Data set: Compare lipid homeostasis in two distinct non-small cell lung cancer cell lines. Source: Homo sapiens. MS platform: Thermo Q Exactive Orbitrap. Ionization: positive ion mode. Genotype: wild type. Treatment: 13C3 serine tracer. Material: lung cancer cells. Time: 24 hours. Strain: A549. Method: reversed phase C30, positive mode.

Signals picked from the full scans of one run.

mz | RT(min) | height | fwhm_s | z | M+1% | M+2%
651.6667 | 33.62 | 1.9e5 | 32 | - | - | -
283.1750 | 33.62 | 1.8e5 | 38 | - | - | -
1021.8320 | 33.64 | 3.4e5 | 13 | - | - | -
1008.9639 | 33.64 | 1.9e5 | 15 | - | - | -
651.6404 | 33.65 | 2.1e5 | 3 | - | - | -
789.7249 | 33.65 | 2.0e5 | 12 | - | - | -
734.6961 | 33.65 | 2.0e5 | 15 | - | - | -
470.3322 | 33.65 | 1.8e5 | 8 | - | - | -
710.5174 | 33.67 | 2.5e5 | 10 | - | - | -
1312.1926 | 33.67 | 2.2e5 | 55 | - | - | -
739.7470 | 33.67 | 1.8e5 | 20 | - | - | -
880.6564 | 33.70 | 5.2e5 | 15 | 1 | 34 | -
754.7391 | 33.70 | 4.8e5 | 84 | - | - | -
1250.1347 | 33.70 | 3.6e5 | 19 | 1 | 60 | -
949.9179 | 33.70 | 2.5e5 | 17 | - | - | -
635.4890 | 33.70 | 2.4e5 | 7 | - | - | -
223.0636 | 33.70 | 2.2e5 | 23 | - | - | -
743.7196 | 33.70 | 1.9e5 | 24 | - | - | -
776.6847 | 33.70 | 1.8e5 | 38 | - | - | -
466.3797 | 33.71 | 2.0e5 | 38 | - | - | -
254.0811 | 33.71 | 1.8e5 | 10 | - | - | -
742.5787 | 33.74 | 2.5e5 | 83 | - | - | -
441.2974 | 33.75 | 4.1e5 | 41 | - | - | -
457.2713 | 33.75 | 2.9e5 | 13 | - | - | -
851.6209 | 33.75 | 2.2e5 | 26 | - | - | -
409.1984 | 33.79 | 2.5e5 | 36 | - | - | -
484.2708 | 33.79 | 2.0e5 | 42 | - | - | -
751.6328 | 33.82 | 2.4e5 | 40 | - | - | -
635.4891 | 33.82 | 1.8e5 | 15 | - | - | -
719.6073 | 33.84 | 7.0e5 | 62 | - | - | -
726.6113 | 33.85 | 2.7e5 | 31 | - | - | -
721.5845 | 33.85 | 2.4e5 | 8 | - | - | -
647.5692 | 33.85 | 2.1e5 | 8 | - | - | -
452.2433 | 33.85 | 1.9e5 | 16 | - | - | -
982.8618 | 33.87 | 2.3e5 | 8 | - | - | -
442.3010 | 33.87 | 1.9e5 | 13 | - | - | -
408.3105 | 33.87 | 1.9e5 | 81 | - | - | -
715.6344 | 33.87 | 1.9e5 | 19 | - | - | -
879.6531 | 33.88 | 7.4e5 | 87 | - | - | -
741.7032 | 33.88 | 2.1e5 | 4 | - | - | -
